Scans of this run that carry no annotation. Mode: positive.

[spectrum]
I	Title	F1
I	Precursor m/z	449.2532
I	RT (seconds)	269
MZ|Height
136.8716|4591
173.1320|3935
177.0532|3688
180.1791|3935
191.0353|4098
214.7747|4098
241.0976|4591
245.1539|4098
287.1260|4098
326.0795|4425
335.0726|3770
350.2101|3854
361.2042|5902
415.2385|3770
424.0387|4425
424.2476|4672
431.1660|4591
431.2287|3854
446.2203|4016
446.7456|4098
447.2423|10000
447.2823|8114

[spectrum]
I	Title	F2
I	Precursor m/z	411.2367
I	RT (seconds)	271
MZ|Height
135.1159|4275
143.1262|3547
149.0904|3467
165.0301|3953
171.0135|3467
189.1131|3708
193.0915|3628
218.1220|4758
223.1293|4517
289.1144|3628
301.0978|3792
309.1277|4758
310.2701|3628
312.2196|3547
323.2269|3792
346.1945|3792
351.2157|4517
358.1827|3708
359.2299|3628
409.1171|3547
409.2621|4678
411.2307|10000

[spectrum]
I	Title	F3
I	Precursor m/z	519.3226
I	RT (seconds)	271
MZ|Height
80.0522|3416
89.0622|3540
134.0936|4099
143.1096|3291
168.1048|3540
194.0822|3230
214.1106|3416
229.1046|3230
243.1494|3354
269.1211|3291
301.0890|3044
302.0768|3604
320.6860|3291
330.1938|3726
403.2209|3105
461.2894|3540
475.9446|3789
498.4860|6895
498.9845|3230
507.5030|6396
517.2775|8198
519.3156|10000

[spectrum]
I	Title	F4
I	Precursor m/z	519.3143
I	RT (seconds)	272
MZ|Height
124.0806|6635
134.0983|6534
135.0836|4949
185.9674|5740
188.1081|4949
204.1000|5149
247.0822|5446
249.0588|5446
265.2007|6338
323.2092|5544
334.2104|4949
353.2539|5345
379.9402|5841
394.2023|4949
410.2082|5544
447.2894|5841
493.6755|7521
498.4996|4949
498.7172|6338
507.5041|10000
517.2656|7128
517.3058|6534

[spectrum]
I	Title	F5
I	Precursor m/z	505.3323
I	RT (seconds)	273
MZ|Height
81.0697|936
125.0995|1016
133.0914|1235
149.0273|936
166.0936|1176
176.8600|916
177.1088|1075
183.1411|1056
193.0832|1036
204.1511|976
215.1304|1056
221.1226|1036
277.1079|956
282.1398|1116
321.6519|996
361.1492|1315
405.2643|996
457.2530|1036
476.8911|1554
503.2175|1334
503.2805|1334
505.3337|10000

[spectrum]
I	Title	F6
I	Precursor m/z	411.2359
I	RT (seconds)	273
MZ|Height
175.1002|3242
179.1048|3103
183.1062|3999
227.0621|3794
230.0539|3518
236.0748|2759
239.1190|2690
240.2306|3794
251.1283|3931
253.1622|2827
263.0737|2966
295.2302|4070
296.0988|3518
355.1928|3999
367.2354|2896
373.1514|2759
395.8030|2896
396.2780|2827
405.2523|3035
409.2096|4758
409.2629|3242
411.2370|10000

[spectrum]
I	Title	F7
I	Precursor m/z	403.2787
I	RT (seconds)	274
MZ|Height
171.1383|2269
177.9328|1846
179.0755|1923
189.1131|1808
221.1491|1769
226.2161|9502
227.2221|3230
229.1528|1692
233.1715|2307
240.0672|1731
257.0695|2153
258.2091|1923
260.1335|1846
270.2435|10000
271.2431|3269
271.2689|1923
284.2299|1923
359.1922|2230
369.2161|1731
385.2177|2961
401.2503|1769
403.2767|1731

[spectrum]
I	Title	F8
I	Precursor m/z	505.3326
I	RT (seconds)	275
MZ|Height
141.0872|2795
171.1175|3225
177.1326|2258
194.1625|2366
216.1380|2688
221.0870|2527
232.1310|3494
245.1456|2688
277.0152|2527
307.2004|2473
320.1128|2258
341.6687|2258
349.1972|2849
359.1318|2903
403.4605|2258
406.2217|3279
450.4904|3010
451.0014|2419
488.2833|2742
495.2187|3225
503.7351|3171
505.3343|10000

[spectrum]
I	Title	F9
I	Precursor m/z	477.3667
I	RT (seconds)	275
MZ|Height
159.1180|1992
210.1104|2413
221.7825|2529
235.1314|2452
242.0775|1724
249.1162|1686
250.1775|10000
251.1291|1877
251.1828|2031
257.0726|1877
276.1188|1801
285.1443|1763
289.1515|2031
297.0270|1763
333.7704|2605
417.2144|1724
440.2242|1840
450.9380|2107
475.2284|2949
475.2405|2490
475.2563|3870
475.2959|2261

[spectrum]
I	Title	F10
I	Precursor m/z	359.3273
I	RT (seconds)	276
MZ|Height
82.0450|611
95.0839|952
120.1051|599
125.1017|599
131.0526|517
141.1038|635
160.1012|493
161.1012|635
183.1701|1034
199.0708|529
204.0772|529
233.0744|517
240.2324|10000
241.2342|2925
247.0977|529
249.1466|682
249.1843|646
310.1426|635
329.0744|576
357.1709|517
357.2289|540
359.3256|6099

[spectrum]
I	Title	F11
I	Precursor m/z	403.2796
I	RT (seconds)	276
MZ|Height
111.1166|2047
141.1298|2285
147.0020|2190
188.1407|2571
219.1013|2571
225.0556|3142
226.2186|5522
231.0945|2333
231.1120|2095
270.2400|10000
270.3035|2715
284.1880|2047
284.2316|2285
285.2202|2047
296.2220|1952
303.1840|2000
347.1832|2238
356.2694|2380
386.1681|2142
401.0273|3286
401.1070|2000
403.2760|2333

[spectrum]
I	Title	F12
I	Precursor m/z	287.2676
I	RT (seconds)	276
MZ|Height
90.9770|1536
100.9531|1702
116.1094|3735
123.0856|2034
127.1141|1743
135.1274|2656
141.0471|1038
213.1818|1619
226.2166|10000
227.2166|3486
255.1216|2739
257.0631|2490
268.2539|1536
269.8916|1785
276.1123|2241
281.1652|1328
287.2647|2781

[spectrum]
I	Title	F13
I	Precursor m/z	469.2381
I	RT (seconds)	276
MZ|Height
99.0458|1897
107.0865|2015
138.0562|2568
141.0164|1937
147.0816|1818
151.0053|2056
153.0357|1779
165.0479|2015
168.0716|2095
243.1773|2292
259.1560|2292
281.1373|2134
308.1808|1699
312.6591|2015
359.1394|1818
368.6661|2213
423.0890|1779
451.2845|1779
466.2788|1740
467.2246|3162
467.2697|3320
469.2441|10000

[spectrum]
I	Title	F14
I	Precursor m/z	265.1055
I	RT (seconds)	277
MZ|Height
93.0719|793
98.9805|673
123.0767|817
125.0372|1466
135.0049|793
145.0648|914
150.0609|1082
161.0582|938
167.0341|1298
175.1160|721
187.1517|961
201.0145|721
209.0422|889
217.9663|1298
223.0698|1250
231.1472|1370
231.8855|745
234.2326|1010
236.2336|914
241.0789|1130
254.0711|769
265.1053|10000

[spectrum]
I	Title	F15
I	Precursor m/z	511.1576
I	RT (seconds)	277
MZ|Height
135.0788|1411
145.0863|1442
156.0223|1382
167.0983|1501
171.1123|1621
177.1167|1682
203.0924|1411
207.0681|1592
227.1400|1501
259.1688|1382
260.9006|1501
265.1080|4175
268.2000|1802
287.0900|1862
309.0018|1561
318.0806|1892
359.1808|1471
367.2239|1471
389.2696|1561
509.1687|1802
509.2433|2072
511.1594|10000

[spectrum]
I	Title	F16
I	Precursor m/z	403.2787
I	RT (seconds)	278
MZ|Height
177.0558|3374
184.0061|4097
187.1245|2651
191.1480|3855
207.0455|2710
218.1778|3433
218.2513|3252
226.2155|9819
226.2476|2771
246.0390|2832
270.2432|10000
271.2459|3071
282.0829|2771
287.9926|3735
291.2487|2891
314.1589|2710
361.7032|3071
381.2164|2832
384.9300|3132
400.8600|3313
401.2861|2771
403.2807|4758

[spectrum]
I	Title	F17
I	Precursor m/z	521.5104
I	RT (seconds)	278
MZ|Height
95.0529|5887
137.0601|5234
144.0771|4859
177.1169|5141
179.1127|5422
210.8462|4953
212.1304|5981
216.7495|5422
231.1430|5606
247.1289|5234
285.1443|4672
287.1225|4672
293.0879|7195
321.2382|4766
340.9448|5422
359.1582|5516
437.0501|5234
440.3076|4766
447.3059|10000
449.2502|5887
472.7045|4953
519.2975|9719

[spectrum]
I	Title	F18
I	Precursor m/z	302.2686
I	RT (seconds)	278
MZ|Height
125.0616|1676
125.1128|1442
126.0913|1412
137.0616|2942
183.1680|1500
200.1976|2441
236.2365|2588
237.2293|1794
240.2459|1530
248.2419|2000
251.1314|1559
253.1210|1617
254.2519|1617
266.2492|10000
266.2819|1559
267.2530|2913
272.1672|2089
275.0886|1617
286.0922|1500
286.2582|1617
300.1992|1617
302.2686|2559

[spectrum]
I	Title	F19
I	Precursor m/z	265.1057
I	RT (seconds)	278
MZ|Height
154.9881|1654
164.0045|518
164.1879|642
166.1305|1037
177.0320|1086
205.9452|914
238.0468|765
241.1129|889
243.1059|1235
247.1414|864
265.1052|10000

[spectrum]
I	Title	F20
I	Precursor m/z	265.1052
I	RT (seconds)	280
MZ|Height
121.1011|1329
149.1365|1416
163.1701|549
170.0317|1156
171.0316|1127
187.0455|1185
191.1039|1648
197.0051|462
204.1708|1127
219.0688|1243
232.9255|289
236.1816|231
242.2228|434
247.1289|693
247.1726|1532
249.1559|838
263.1155|896
263.1510|1272
265.1046|10000

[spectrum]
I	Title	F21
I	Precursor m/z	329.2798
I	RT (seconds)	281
MZ|Height
84.0876|1448
91.0529|1448
94.0723|1514
113.0583|1743
115.0289|1842
127.1185|1809
130.0844|2434
147.1140|2532
162.0972|1677
181.0798|1644
193.0278|1578
194.9670|1547
207.0627|1547
227.1729|1941
236.0716|1776
249.1842|1941
284.2784|1547
288.2897|1514
293.2104|1776
311.2223|1578
318.6624|1547
329.2791|10000

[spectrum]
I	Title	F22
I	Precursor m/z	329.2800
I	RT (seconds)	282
MZ|Height
112.0514|2271
113.0573|4846
130.0838|7300
137.0997|3130
147.1167|2883
155.0351|3252
159.0854|2454
168.0484|3130
173.1162|2332
173.1371|2761
175.0712|2515
177.1246|3313
226.0532|2639
228.0972|2454
239.1404|2515
240.2331|2454
251.1944|2271
266.2427|3374
311.2106|2944
311.2468|3191
327.1360|2271
329.2800|10000

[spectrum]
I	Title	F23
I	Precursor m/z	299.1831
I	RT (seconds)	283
MZ|Height
110.9719|467
120.8385|366
129.0497|518
136.9157|376
150.9148|548
171.1512|426
183.1868|477
203.0753|589
211.0743|477
229.8396|376
236.7688|355
240.2321|5879
241.2408|670
251.0304|366
256.1517|396
266.2508|538
277.1541|548
281.1416|366
281.1750|487
294.3285|396
297.3080|355
299.1822|10000

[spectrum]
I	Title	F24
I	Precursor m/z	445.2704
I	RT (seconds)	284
MZ|Height
124.0383|577
132.1111|517
167.1060|547
191.1341|527
206.0476|3606
207.0508|476
240.2323|3760
240.2704|709
241.1499|486
241.2370|1348
243.0066|557
273.1687|659
276.2839|507
307.2707|750
343.2217|527
400.2110|486
425.6576|588
427.2718|1013
442.7662|861
443.2073|841
443.2516|912
445.2695|10000

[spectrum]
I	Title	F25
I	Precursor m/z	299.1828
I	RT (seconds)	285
MZ|Height
109.0956|536
147.1200|585
163.1091|463
165.1577|560
183.1652|536
184.9947|451
201.8188|341
212.9218|548
240.2311|8916
241.2347|1766
244.7458|463
253.8839|621
257.2447|475
277.1440|499
279.1608|621
279.2372|548
281.1882|706
281.2115|390
287.8676|487
288.9721|475
297.2356|487
299.1834|10000

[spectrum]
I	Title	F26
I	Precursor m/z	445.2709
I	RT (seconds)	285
MZ|Height
89.0616|1626
125.0593|1488
160.9924|1730
175.1082|1488
206.0444|10000
240.2302|9238
241.2321|2111
255.1531|1661
271.1541|1522
274.8609|1730
282.1028|1661
307.2815|2214
308.2783|2871
337.0848|1799
375.1323|1522
390.3138|1973
415.2513|1730
428.1436|1626
429.2398|3115
437.1537|1799
443.2112|2871
445.2711|9067

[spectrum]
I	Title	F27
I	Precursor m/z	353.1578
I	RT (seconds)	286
MZ|Height
113.0600|1329
156.0743|1302
167.0648|1191
209.1312|1219
210.9385|1329
240.2489|1191
243.0562|1053
253.1683|1689
255.0674|1108
265.1389|1412
267.9280|1025
294.6801|1136
311.1941|1412
315.1043|1246
319.1667|1136
326.9489|1385
333.2072|969
337.2931|1163
351.1074|1385
351.1782|1219
351.2109|1246
353.1584|10000

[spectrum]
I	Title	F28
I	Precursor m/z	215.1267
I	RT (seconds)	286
MZ|Height
105.0552|10000
109.0984|5156
123.0724|3845
183.0899|2230
185.0949|4077
198.1765|1692
199.1436|2076
204.0998|4077

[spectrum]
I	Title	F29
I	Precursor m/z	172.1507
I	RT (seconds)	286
MZ|Height
101.0774|2050
109.0943|1500
113.0600|2600
114.0923|2200
122.0901|2450
128.1070|6802
130.0027|1750
132.0036|2150
142.1261|2200
148.0194|2649
150.0104|5400
155.1044|2000
156.1415|2400
166.0920|2150
170.1535|2150
172.1502|10000

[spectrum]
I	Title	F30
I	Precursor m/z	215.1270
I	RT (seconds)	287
MZ|Height
78.0627|583
81.0750|986
97.1076|604
102.9714|825
104.0519|885
105.0117|765
105.0548|10000
106.0581|1046
110.0102|624
123.0654|2334
160.8260|322
161.1540|322
174.9554|523
180.9433|745
183.0710|805
193.0803|1207
198.9688|845
202.1226|1006
211.2014|745
215.1248|483

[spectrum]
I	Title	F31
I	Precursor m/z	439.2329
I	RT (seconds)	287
MZ|Height
109.0963|3408
170.1302|3408
171.0940|2964
181.0797|2964
199.0369|3110
229.1376|3999
237.1055|3408
239.1619|2888
248.0771|2964
266.1405|3999
266.1924|4148
363.1076|2964
365.2749|3481
368.9943|3704
372.1874|3999
375.2518|3555
387.2551|2964
389.2224|3110
416.1505|2964
436.2727|3333
437.1705|3110
439.2282|10000

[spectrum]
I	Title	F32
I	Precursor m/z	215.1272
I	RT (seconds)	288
MZ|Height
104.0214|1600
104.0469|1440
105.0538|10000
106.0566|2720
106.0906|1680
119.0828|1360
125.9841|1200
130.0820|1639
141.0895|1760
161.0656|1680
187.1134|2120
188.0287|2280
193.0582|1240
195.0807|1560
202.1834|1840
203.0922|2321
204.0826|2480
215.1254|1200

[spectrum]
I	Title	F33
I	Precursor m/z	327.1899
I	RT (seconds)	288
MZ|Height
134.0060|2429
135.0538|10000
136.0536|2034
137.0903|1864
163.1472|2260
193.0471|2090
209.0449|2485
226.0082|1921
226.1129|1921
227.0679|3333
245.2408|2317
255.1627|2260
267.2610|2260
274.1820|2542
289.1750|1921
290.2142|2260
291.1908|1978
303.2831|2769
325.1889|2825
325.2464|2260
325.2859|2090
327.1862|2769

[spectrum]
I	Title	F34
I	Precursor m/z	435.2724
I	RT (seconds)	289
MZ|Height
93.0660|6990
97.0644|6146
123.0237|7835
127.0355|5422
144.8180|7835
181.0449|5544
203.1773|5180
211.1522|7951
234.0863|6748
241.1344|5665
245.0772|5786
245.1069|5786
259.1302|5301
298.9872|6024
328.1438|6626
335.1924|5665
348.0098|5903
384.1731|5903
400.1830|5301
419.2274|5665
425.1898|5422
433.2590|10000

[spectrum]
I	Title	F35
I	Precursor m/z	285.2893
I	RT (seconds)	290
MZ|Height
88.0379|854
90.9788|1432
97.0997|919
106.0906|1261
113.0604|1324
147.0694|1346
177.1668|769
181.8888|897
209.0478|705
226.2295|919
228.2833|684
239.8852|726
240.2314|10000
241.2363|1004
243.2298|897
260.8459|1218
262.9508|1004
263.1863|726
266.1696|940
270.2738|812
273.2706|1004
285.2904|5791

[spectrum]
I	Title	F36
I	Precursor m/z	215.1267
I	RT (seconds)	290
MZ|Height
105.0544|10000
105.0769|2500
145.0695|2028
161.1363|3242
179.1365|2905
192.0012|2095
195.0002|1621
198.0224|2568
198.1456|1959
205.9650|4189

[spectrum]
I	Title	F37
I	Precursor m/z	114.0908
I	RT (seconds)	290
MZ|Height
87.0664|3193
114.0921|10000

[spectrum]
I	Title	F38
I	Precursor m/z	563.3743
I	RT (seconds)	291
MZ|Height
85.0352|1763
97.1017|1831
133.0867|2034
149.0854|1898
171.0966|1898
227.1292|2542
239.1095|2169
251.1596|2000
277.1375|1763
290.1803|1967
291.1569|1864
307.1897|2000
349.3022|2102
369.1547|1797
376.1036|1932
388.2086|1763
477.6814|1864
504.2079|1763
515.2043|2135
561.0544|2000
561.2852|2507
563.3720|10000

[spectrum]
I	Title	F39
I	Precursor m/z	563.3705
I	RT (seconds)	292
MZ|Height
99.0814|1383
109.0652|1510
145.0145|1761
187.1489|1572
194.0876|1415
195.1142|1698
208.0799|1572
212.2172|1383
217.1097|1353
227.1426|1730
330.2117|1636
369.1949|1572
373.1871|2422
375.1826|1666
387.1808|1447
395.2174|1792
436.0485|2139
511.7119|1383
542.7072|2043
549.2831|1510
561.3354|3113
563.3722|10000

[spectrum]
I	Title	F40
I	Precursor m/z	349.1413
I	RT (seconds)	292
MZ|Height
97.1017|4389
119.0828|3980
134.9471|5614
140.0496|6636
153.0898|4082
158.1035|4082
158.9675|4082
211.1148|3776
226.9062|3673
233.1046|6534
236.1450|3673
239.1553|4798
281.0183|5307
308.2296|3571
315.2103|3980
317.1872|6329
329.2582|5000
332.2278|5102
341.1468|4898
347.1497|4082
347.1928|9693
349.1445|10000

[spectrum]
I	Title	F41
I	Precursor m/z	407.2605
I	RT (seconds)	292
MZ|Height
111.0578|6088
113.0727|5653
179.1047|5505
189.0912|8259
195.1065|8116
199.0061|5796
211.0656|7102
215.1254|7245
237.1117|8695
251.1219|6810
263.0800|5940
290.1229|7972
307.0853|7245
316.8119|6523
332.2206|6954
347.1164|5653
349.1351|5653
364.6709|5796
383.1726|7389
387.2474|6523
390.2630|6810
405.2468|10000

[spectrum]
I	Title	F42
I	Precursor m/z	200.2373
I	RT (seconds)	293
MZ|Height
88.0473|1678
106.9960|1644
109.1018|2568
146.9610|1747
167.0856|1849
176.9844|1233
185.0761|1849
200.2372|10000

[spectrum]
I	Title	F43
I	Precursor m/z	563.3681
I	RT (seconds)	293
MZ|Height
117.0558|1147
165.0914|940
191.1068|940
218.0751|996
234.0805|977
250.1725|977
268.0227|1071
292.8225|1109
333.1458|1015
379.6920|959
494.2942|977
505.2362|977
507.3037|996
518.9892|1090
525.2802|1109
543.2716|1390
560.3157|1390
560.3592|977
560.7913|1542
561.3427|2537
561.3909|1560
563.3712|10000

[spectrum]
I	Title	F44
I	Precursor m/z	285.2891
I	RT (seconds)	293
MZ|Height
88.0753|2869
106.0845|2325
108.0912|3567
109.0964|2791
113.0559|4109
127.1096|3411
137.0555|2712
167.1421|2869
169.1926|3643
175.0371|3953
203.9238|3411
240.2343|5815
240.2676|5039
241.2465|3953
243.2362|3489
256.8846|2637
262.1262|4187
266.1862|3101
270.2087|3022
276.1718|4341
283.0827|3411
285.2924|10000

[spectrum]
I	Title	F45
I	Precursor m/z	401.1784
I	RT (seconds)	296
MZ|Height
158.1036|803
171.1019|728
246.0109|757
257.1332|833
270.2576|879
315.1574|742
327.2296|728
335.7427|1015
341.2130|757
360.1503|5137
361.1534|1879
363.7069|742
369.1635|803
369.6825|757
378.1617|10000
378.6655|848
379.1680|1772
379.4438|803
380.1978|1046
393.9848|742
396.1713|1015
399.2433|728

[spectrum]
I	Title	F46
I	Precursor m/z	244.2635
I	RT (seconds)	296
MZ|Height
109.0611|1843
114.9735|1705
132.0471|1567
142.9573|2720
144.1106|1936
144.1535|276
151.0737|1245
164.0274|2766
174.0464|2720
179.0063|2443
180.9995|1383
195.9959|2673
197.0079|1890
203.0726|2720
208.1000|737
226.2506|1843
235.8914|1106
244.2664|10000

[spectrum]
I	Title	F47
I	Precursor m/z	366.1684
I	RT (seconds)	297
MZ|Height
123.0833|1157
124.9660|558
127.0737|579
191.1452|1198
211.9508|558
219.1719|537
237.0536|930
298.2038|579
298.8189|661
303.2047|620
317.8997|847
339.2173|599
346.2055|950
347.2091|847
348.1956|640
349.3136|579
351.1411|620
353.1304|682
355.6501|909
356.1567|826
356.6523|1157
366.1693|10000

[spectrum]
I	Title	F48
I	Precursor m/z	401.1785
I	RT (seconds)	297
MZ|Height
99.0576|1137
105.0301|1230
213.0903|1392
221.1107|1044
231.9976|1114
256.2538|1207
266.1802|1183
281.1518|1230
286.1864|1183
326.7369|1299
329.2150|1114
332.2569|1160
341.1836|1322
355.1777|1299
360.1497|9326
361.1524|1949
362.1572|1973
369.1588|1624
378.1619|10000
379.1687|3853
396.1672|3667
399.2571|1068

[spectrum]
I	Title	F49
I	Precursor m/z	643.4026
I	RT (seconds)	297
MZ|Height
84.0970|794
102.0692|924
140.0377|7197
142.0305|1426
164.1039|794
218.0809|811
236.9281|1005
276.8629|843
316.2904|2900
322.2046|10000
322.2441|1329
323.2107|3889
323.2415|1070
324.1994|1199
335.1744|1021
362.1761|843
369.6595|826
474.6871|826
513.7522|1021
611.3842|826
641.2638|826
641.3245|1766

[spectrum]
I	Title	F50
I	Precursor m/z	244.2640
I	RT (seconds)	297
MZ|Height
84.9582|1440
85.1031|1646
90.0555|1934
115.0695|1852
121.0989|1893
122.8914|1482
122.9113|823
166.0921|1893
197.2034|1482
199.9894|1317
201.0624|2263
205.0044|1893
207.1314|1810
212.9945|1729
216.1292|1399
223.0788|1482
226.0921|1482
226.1788|1687
244.2659|10000

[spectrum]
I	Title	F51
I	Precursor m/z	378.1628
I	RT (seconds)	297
MZ|Height
163.1117|3489
183.0846|2751
193.1274|3223
229.1076|2886
243.1710|2483
259.1688|2820
264.1942|3960
267.1767|3154
284.1913|3223
293.0573|2551
322.2043|3691
335.2181|2686
339.1552|5571
339.1844|2551
352.6820|3691
356.1529|3960
360.1458|9600
360.1701|3826
360.6524|2551
367.2506|2483
376.2544|2483
378.1638|10000

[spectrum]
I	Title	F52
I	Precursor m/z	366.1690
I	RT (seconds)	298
MZ|Height
121.0990|667
131.0822|789
143.0953|667
185.0761|930
213.1281|702
235.0979|737
238.7286|667
249.0839|684
263.0769|859
269.7120|983
281.9461|754
299.1836|930
309.0928|825
323.1841|702
331.1812|789
348.1660|667
349.2617|737
349.3286|789
361.9492|930
364.1320|789
364.2402|965
366.1657|10000

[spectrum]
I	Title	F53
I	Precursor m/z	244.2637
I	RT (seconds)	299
MZ|Height
113.0559|2156
133.0955|1940
149.1196|1897
160.9901|1250
187.1055|819
207.1372|474
208.8870|1121
213.0758|2585
222.1708|776
226.1759|2585
227.1911|431
227.2510|1681
228.0793|1509
235.0766|1638
242.2292|1035
244.2640|10000

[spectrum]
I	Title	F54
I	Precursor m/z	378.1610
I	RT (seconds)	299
MZ|Height
101.0611|3333
122.0199|3650
135.1159|3572
140.0356|3254
204.1539|3413
268.2050|3096
282.1766|3096
293.1868|3572
295.2200|4524
305.3002|3254
317.1555|3809
317.2902|3254
319.1955|4285
319.2274|3491
336.7092|3096
339.1571|3174
347.9805|3333
357.3138|3413
359.2111|4048
360.1473|6270
363.2103|3572
378.1598|10000

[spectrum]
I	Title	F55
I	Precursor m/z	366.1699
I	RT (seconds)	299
MZ|Height
153.0849|405
156.0744|455
191.0627|304
197.0219|364
198.9921|567
203.0243|314
207.1142|364
241.1993|354
254.1408|385
307.2596|547
309.1765|445
310.1075|455
316.1255|354
327.2296|395
330.2550|567
333.6685|415
336.1618|304
351.1820|304
361.3514|364
363.1836|364
364.1014|324
366.1673|10000

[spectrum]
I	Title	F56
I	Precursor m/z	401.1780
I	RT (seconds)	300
MZ|Height
162.0219|955
193.9823|1097
209.0508|935
219.1365|935
223.0876|975
260.0724|1036
317.1695|1179
329.2172|1036
334.7084|975
359.2260|1016
360.1549|6221
360.2074|935
361.1527|1971
362.1760|975
378.1616|10000
378.2113|2317
379.1641|3577
380.2422|975
391.1908|1219
396.1736|3557
398.7760|1403
399.2706|1016

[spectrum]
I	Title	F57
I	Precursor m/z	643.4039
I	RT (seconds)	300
MZ|Height
131.0912|1459
135.0881|1537
140.0367|8647
142.0319|1797
162.0289|1276
169.0657|1406
187.0591|1302
190.1236|1354
213.1134|1354
240.2366|1484
274.1427|1406
274.1888|1276
322.2054|10000
323.2065|3933
324.1991|1537
338.2033|1276
344.1868|1432
360.1466|1381
397.2444|1302
433.2289|1354
629.3209|1381
641.3123|1354

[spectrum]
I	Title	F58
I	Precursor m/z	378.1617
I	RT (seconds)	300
MZ|Height
82.9826|2452
151.1177|2893
232.0794|2515
239.0666|2893
241.1561|3020
259.1655|2515
293.1832|3396
299.1593|2515
323.0766|2515
323.2482|2642
329.2763|2705
331.1049|2893
335.1852|3020
339.1599|10000
347.2053|3647
353.1788|4465
358.6645|3145
360.1508|4465
361.2228|2830
376.1193|2642
376.2611|2957
378.1607|2515

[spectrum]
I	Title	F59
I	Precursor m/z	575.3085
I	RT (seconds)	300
MZ|Height
122.1012|3970
125.0994|3970
165.0632|3677
171.1050|3823
193.1135|3970
207.0684|3896
208.1459|4119
230.2486|10000
277.1674|4119
298.1706|3970
331.8437|4265
351.2044|5439
365.1898|3677
397.2354|4043
403.1967|3896
415.2357|4338
435.1312|3530
437.2455|4631
451.1618|3970
572.8654|4412
573.2463|3823
573.2999|7793

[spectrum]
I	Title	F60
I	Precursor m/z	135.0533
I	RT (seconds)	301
MZ|Height
106.9939|3750
135.0521|10000

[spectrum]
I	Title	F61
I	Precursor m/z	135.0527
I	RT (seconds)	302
MZ|Height
126.0422|2156
130.1320|872
135.0530|10000

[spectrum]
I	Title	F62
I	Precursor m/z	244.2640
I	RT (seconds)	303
MZ|Height
99.0794|1705
134.1098|1705
150.1949|2404
157.1522|1511
180.9675|1395
187.1109|1434
194.0461|1938
199.1690|1085
214.0116|1589
226.1848|1163
227.0801|1589
228.2504|1240
237.1026|504
240.1134|1318
244.2633|10000

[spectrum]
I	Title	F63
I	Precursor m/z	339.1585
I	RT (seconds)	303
MZ|Height
98.9943|5132
123.0767|6080
128.0688|5538
137.1300|5132
161.0986|4863
208.1001|5269
225.0437|5943
227.1640|5675
241.1933|5406
249.1372|5675
257.0822|5269
275.2075|5406
280.2254|5000
283.2031|6892
286.1393|5132
289.0974|6755
322.2050|5269
322.2835|5269
325.0996|5406
337.1472|5000
337.2060|5675
337.2422|10000

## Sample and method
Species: Homo sapiens
Acquired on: maXis
Material: hand skin swab
Extract: ethanol-water (1:1)
Clinical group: healthy
Method: C18 reverse phase, ESI positive, maXis
Dataset: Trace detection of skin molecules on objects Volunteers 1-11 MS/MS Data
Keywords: proteomics
